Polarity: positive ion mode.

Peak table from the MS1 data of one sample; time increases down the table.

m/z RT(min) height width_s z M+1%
312.364 6.94 1.5e4 3 1 22
255.945 6.94 4.7e3 4 - -
732.547 6.95 9.6e3 4 1 37
184.002 6.95 4.9e3 4 - -
669.414 6.95 3.0e3 12 - -
733.545 6.95 2.9e3 3 - -
282.907 6.95 2.6e3 8 - -
413.270 6.96 4.5e3 21 - -
311.295 6.96 3.9e3 3 - -
149.081 6.96 3.4e3 31 - -
412.777 6.96 4.0e3 17 - -
372.275 6.96 2.8e3 8 2 37
478.328 6.97 1.2e4 5 1 22
309.204 6.97 6.6e3 3 1 16
688.520 6.97 1.0e4 3 1 34
115.963 6.97 6.0e3 43 1 14
450.291 6.97 4.3e3 14 - -
693.472 6.97 2.9e3 3 1 33
574.387 6.98 6.9e3 4 1 37
627.532 6.98 4.3e3 32 - -
705.580 6.98 3.5e3 12 - -
508.339 6.99 7.6e3 2 - -
125.085 6.99 5.9e3 19 - -
649.448 6.99 3.1e3 3 - -
644.493 7.00 1.4e4 3 1 34
441.188 7.00 6.3e3 3 - -
367.322 7.00 4.0e3 4 - -
448.288 7.00 7.4e3 2 - -
526.443 7.00 7.3e3 2 1 35
403.232 7.00 3.3e3 3 - -
516.352 7.00 2.6e3 5 - -
542.251 7.01 7.9e3 2 - -
338.341 7.01 5.1e3 2 - -
778.534 7.02 1.4e4 2 1 34
550.385 7.02 1.2e4 3 1 23
867.540 7.02 1.1e4 2 1 42
804.549 7.02 1.0e4 2 1 35
572.370 7.02 8.9e3 2 - -
828.546 7.02 7.8e3 2 - -
830.560 7.02 5.7e3 2 1 36
